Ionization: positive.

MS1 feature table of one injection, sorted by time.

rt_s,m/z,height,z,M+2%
955,149.035,1.2e1,-,-
955,513.525,1.2e1,-,-
955,124.085,1.1e1,-,-
956,646.640,2.6e1,-,-
956,665.660,2.6e1,-,-
956,546.518,1.8e1,-,-
956,136.024,1.5e1,-,-
956,480.454,1.2e1,-,-
956,614.536,3.0e1,-,-
956,579.576,2.5e1,-,-
956,145.963,2.4e1,-,-
956,603.568,1.9e1,-,-
956,101.011,1.5e1,-,-
957,524.511,3.8e1,-,-
957,652.686,3.0e1,-,-
957,648.665,2.5e1,-,-
957,658.639,2.5e1,-,-
957,704.705,1.6e1,-,-
957,185.994,7.1e0,-,-
957,619.607,2.7e1,-,-
957,142.992,1.7e1,-,-
957,532.475,1.6e1,-,-
957,138.980,1.0e1,-,-
957,397.316,1.0e1,-,-
957,619.448,7.2e0,-,-
958,604.578,3.7e1,-,-
958,540.552,3.2e1,-,-
958,656.629,2.1e1,-,-
958,560.518,2.7e1,-,-
959,630.595,3.5e1,-,-
959,182.964,3.4e1,-,-
959,140.999,3.3e1,-,-
959,526.545,2.8e1,-,-
959,537.538,1.7e1,-,-
959,651.683,1.4e1,-,-
959,136.029,1.0e1,-,-
959,613.540,1.0e1,-,-
959,723.732,7.1e0,-,-
959,553.541,2.8e1,-,-
959,520.490,1.7e1,-,-
959,611.624,1.4e1,-,-
959,724.696,8.6e0,-,-
960,536.524,3.6e1,-,-
960,113.018,3.1e1,-,-
960,579.568,2.4e1,-,-
960,112.088,1.3e1,-,-
960,157.082,1.6e1,-,-
960,506.475,1.6e1,-,-
960,535.504,1.5e1,-,-
960,558.519,1.4e1,-,-
960,587.543,1.4e1,-,-
960,499.528,7.1e0,-,-
961,634.634,3.4e1,-,-
961,145.954,1.9e1,-,-
961,293.293,1.4e1,-,-
961,522.514,3.0e1,-,-
961,577.554,2.7e1,-,-
961,645.619,1.7e1,-,-
961,629.573,1.2e1,-,-
961,763.463,1.1e1,-,-
961,156.992,5.1e0,-,-
962,512.525,2.7e1,-,-
962,678.676,2.6e1,-,-
962,623.633,2.3e1,-,-
962,567.574,2.3e1,-,-
962,549.513,2.2e1,-,-
962,413.287,2.0e1,-,-
962,101.511,1.5e1,-,-
962,588.560,3.3e1,-,-
962,624.638,2.9e1,-,-
962,658.633,2.5e1,-,-
962,145.958,1.8e1,-,-
962,102.096,8.1e0,-,-
962,140.963,8.1e0,-,-
963,550.547,3.7e1,-,-
963,538.542,3.5e1,-,-
963,542.576,1.8e1,-,-
963,656.614,1.6e1,-,-
963,724.667,7.1e0,-,-
963,625.539,6.1e0,-,-
963,660.657,2.8e1,-,-
963,284.923,2.6e1,-,-
963,579.572,2.4e1,-,-
963,535.517,2.0e1,-,-
963,654.607,1.9e1,-,-
963,686.660,1.5e1,-,-
963,136.022,1.1e1,-,-
964,496.497,2.3e1,-,-
964,631.600,2.2e1,-,-
964,605.600,2.2e1,-,-
964,649.665,2.1e1,-,-
964,105.957,1.2e1,-,-
964,694.667,9.3e0,-,-
964,683.642,8.1e0,-,-
965,632.616,3.5e1,1,-
965,523.499,1.8e1,-,-
965,124.091,1.1e1,-,-
965,526.427,1.1e1,-,-
965,536.531,3.1e1,-,-
965,223.991,2.7e1,-,-
